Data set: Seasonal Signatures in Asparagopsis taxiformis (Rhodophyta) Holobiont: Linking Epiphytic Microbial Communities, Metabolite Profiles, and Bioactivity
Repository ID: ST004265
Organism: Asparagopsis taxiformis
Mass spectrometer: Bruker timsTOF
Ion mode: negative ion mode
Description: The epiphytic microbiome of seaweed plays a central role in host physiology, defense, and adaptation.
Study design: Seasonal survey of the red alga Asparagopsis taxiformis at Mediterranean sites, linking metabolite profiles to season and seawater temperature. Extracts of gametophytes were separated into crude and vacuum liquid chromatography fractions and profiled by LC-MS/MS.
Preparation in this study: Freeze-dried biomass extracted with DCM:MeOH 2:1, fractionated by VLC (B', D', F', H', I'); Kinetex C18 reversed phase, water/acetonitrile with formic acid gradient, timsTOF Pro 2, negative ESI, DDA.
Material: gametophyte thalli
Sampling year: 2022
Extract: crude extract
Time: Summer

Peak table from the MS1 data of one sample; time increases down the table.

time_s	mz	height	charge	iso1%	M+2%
647	765.5554	1.6e3	-	-	-
647	719.7177	1.5e3	-	-	-
647	719.0275	1.4e3	-	-	-
647	702.4837	1.4e3	-	-	-
647	702.4274	1.2e3	-	-	-
647	537.3499	1.2e3	-	-	-
649	727.4538	4.5e3	-	-	-
649	623.4531	4.3e3	1	38	-
649	569.3293	3.9e3	1	42	50
649	172.9582	3.5e3	-	-	-
649	1211.7530	3.3e3	1	93	76
649	537.3958	2.9e3	-	-	-
649	425.1855	2.5e3	-	-	-
649	383.1750	2.3e3	-	-	-
649	311.1175	2.3e3	-	-	-
649	779.5148	2.1e3	-	-	-
649	569.2829	1.8e3	-	-	-
649	555.3097	1.6e3	-	-	-
649	719.6434	1.5e3	-	-	-
649	718.8590	1.3e3	-	-	-
649	703.2004	1.2e3	-	-	-
651	669.4104	3.5e3	-	-	-
651	706.5856	3.0e3	-	-	-
651	365.2188	2.9e3	-	-	-
651	515.2818	2.4e3	-	-	-
651	707.5793	2.2e3	-	-	-
651	154.9476	2.1e3	-	-	-
651	647.3068	1.8e3	-	-	-
651	645.5140	1.8e3	-	-	-
651	755.4270	1.6e3	-	-	-
651	625.3984	1.5e3	-	-	-
653	539.3265	4.0e3	1	46	-
653	479.3051	3.7e3	1	41	-
653	357.3199	2.8e3	-	-	-
653	124.9915	2.6e3	-	-	-
653	365.2657	2.1e3	-	-	-
653	669.6042	1.7e3	-	-	-
653	554.3628	1.5e3	-	-	-
653	737.5629	1.5e3	-	-	-
653	671.2979	1.4e3	-	-	-
653	657.3354	1.3e3	-	-	-
655	172.8432	4.2e3	-	-	-
655	725.4410	3.9e3	-	-	-
655	831.5273	3.6e3	1	47	-
655	612.3319	3.4e3	-	-	-
655	817.5103	2.1e3	-	-	-
655	531.3731	2.1e3	-	-	-
655	731.6282	2.0e3	-	-	-
655	582.3590	1.9e3	-	-	-
655	103.0038	1.6e3	-	-	-
655	688.4822	1.5e3	-	-	-
655	703.3008	1.5e3	-	-	-
655	702.3859	1.3e3	-	-	-
655	325.1847	1.3e3	-	-	-
655	419.3020	1.3e3	-	-	-
657	221.0674	3.9e3	-	-	-
657	101.9338	3.8e3	-	-	-
657	611.3837	2.5e3	-	-	-
657	685.5075	2.3e3	-	-	-
657	773.6336	2.2e3	1	67	-
657	138.9399	1.8e3	-	-	-
657	595.4736	1.6e3	-	-	-
657	702.4610	1.5e3	-	-	-
657	865.4635	1.4e3	-	-	-
657	313.1137	1.4e3	-	-	-
657	357.2467	1.3e3	-	-	-
657	933.4749	1.3e3	-	-	-
657	599.3682	1.2e3	-	-	-
659	284.2605	4.8e3	-	-	-
659	597.3685	4.3e3	-	-	-
659	578.4791	3.4e3	-	-	-
659	419.1517	3.4e3	-	-	-
659	692.5811	2.1e3	-	-	-
659	121.0295	1.6e3	-	-	-
659	715.4228	1.5e3	-	-	-
659	290.7760	1.5e3	-	-	-
659	709.4898	1.4e3	-	-	-
659	607.3736	1.4e3	-	-	-
661	288.7791	4.8e3	-	-	-
661	187.8771	4.0e3	-	-	-
661	548.4248	4.0e3	1	40	-
661	717.6110	3.2e3	-	-	-
661	237.0988	2.6e3	-	-	-
661	477.3871	2.3e3	-	-	-
661	170.8450	2.2e3	-	-	-
661	721.5489	1.4e3	-	-	-
661	688.9445	1.1e3	-	-	-
661	799.5554	1.1e3	-	-	-
662	691.3970	4.2e3	-	-	-
662	536.3532	3.0e3	-	-	-
662	299.0450	2.9e3	-	-	-
662	845.6366	2.8e3	1	68	-
662	332.2884	2.1e3	-	-	-
662	763.5773	2.0e3	-	-	-
662	779.5740	1.8e3	-	-	-
662	688.3892	1.2e3	-	-	-
662	741.4463	1.1e3	-	-	-
664	871.4582	5.1e3	1	47	93
664	709.4071	4.7e3	-	-	-
664	141.0172	3.9e3	-	-	-
664	253.0935	3.9e3	-	-	-
664	909.4324	2.5e3	1	46	-
664	196.8428	2.4e3	-	-	-
664	855.5824	2.4e3	-	-	-
664	174.8411	2.4e3	-	-	-
664	907.4354	2.3e3	-	-	-
664	598.3708	2.2e3	-	-	-
664	669.3005	2.2e3	-	-	-
664	917.4629	1.9e3	-	-	-
664	189.8740	1.8e3	-	-	-
664	132.9238	1.7e3	-	-	-
664	124.9245	1.6e3	-	-	-
664	555.3103	1.6e3	-	-	-
664	455.2722	1.6e3	-	-	-
664	221.1546	1.5e3	-	-	-
664	689.0832	1.3e3	-	-	-
664	688.7964	1.2e3	-	-	-
665	673.5085	4.3e3	-	-	-
665	849.5364	3.7e3	1	51	-
665	485.2715	3.5e3	1	47	-
665	835.5226	2.7e3	-	-	-
665	693.4508	2.4e3	-	-	-
665	127.0015	2.4e3	-	-	-
665	725.4554	1.7e3	-	-	-
665	421.1490	1.7e3	-	-	-
665	339.2010	1.5e3	-	-	-
665	757.5221	1.5e3	-	-	-
665	666.5393	1.4e3	-	-	-
666	692.2659	5.2e3	-	-	-
666	300.2550	5.0e3	-	-	-
666	781.5116	5.0e3	1	35	-
666	767.4916	4.0e3	-	-	-
666	760.5134	3.6e3	-	-	-
666	711.4218	2.3e3	-	-	-
666	144.9649	2.2e3	-	-	-
666	101.9244	1.9e3	-	-	-
666	827.5043	1.6e3	-	-	-
666	171.1027	1.3e3	-	-	-
666	688.4293	1.2e3	-	-	-
666	688.3553	1.2e3	-	-	-
666	601.3552	1.2e3	-	-	-
668	564.3448	4.9e3	-	-	-
668	182.9888	4.1e3	-	-	-
668	688.2692	3.6e3	1	50	-
668	1043.4156	3.6e3	1	54	55
668	759.6175	3.1e3	1	66	-
668	919.4499	3.1e3	1	52	-
668	769.4872	2.7e3	-	-	-
668	1029.3982	2.3e3	-	-	-
668	1019.3706	2.2e3	-	-	-
668	837.5365	2.1e3	-	-	-
668	851.5504	1.9e3	-	-	-
668	384.3566	1.5e3	-	-	-
668	813.5730	1.2e3	-	-	-
670	139.0217	4.7e3	-	-	-
670	217.8544	1.7e3	-	-	-
670	688.9185	1.2e3	-	-	-
671	688.4512	1.5e3	-	-	-
672	833.6777	3.0e3	-	-	-
672	131.9445	2.3e3	-	-	-
672	688.7492	1.1e3	-	-	-
672	761.6193	1.1e3	-	-	-
674	588.4038	5.0e3	1	40	-
674	481.3325	4.8e3	-	-	-
674	475.2930	3.6e3	-	-	-
674	665.5366	3.0e3	-	-	-
674	239.0944	1.8e3	-	-	-
674	703.3054	1.7e3	-	-	-
674	140.9378	1.4e3	-	-	-
674	327.2732	1.3e3	-	-	-
674	688.4680	1.2e3	-	-	-
674	755.4466	1.1e3	-	-	-
675	641.2955	2.8e3	-	-	-
675	761.5325	2.8e3	-	-	-
675	126.9222	1.8e3	-	-	-
675	688.2179	1.3e3	-	-	-
675	689.0173	1.3e3	-	-	-
675	352.2050	1.1e3	-	-	-
677	680.3178	2.5e3	-	-	-
677	405.0368	2.5e3	-	-	-
677	519.3264	1.9e3	-	-	-
677	688.9554	1.2e3	-	-	-
678	476.2762	4.0e3	-	-	-
678	496.2820	3.3e3	-	-	-
678	391.0215	2.3e3	-	-	-
678	556.3014	2.0e3	-	-	-
680	363.3272	2.3e3	-	-	-
680	666.3041	1.5e3	-	-	-
681	316.2499	3.1e3	-	-	-
681	708.2588	2.4e3	-	-	-
681	332.2942	1.7e3	-	-	-
684	566.4796	4.9e3	1	36	-
686	604.4955	1.7e3	-	-	-
686	674.2882	1.6e3	-	-	-
687	973.5673	5.2e3	1	64	56
687	732.2938	1.5e3	-	-	-
689	328.2862	4.1e3	-	-	-
689	591.4641	3.1e3	-	-	-
689	734.3090	2.2e3	-	-	-
689	605.4796	1.6e3	-	-	-
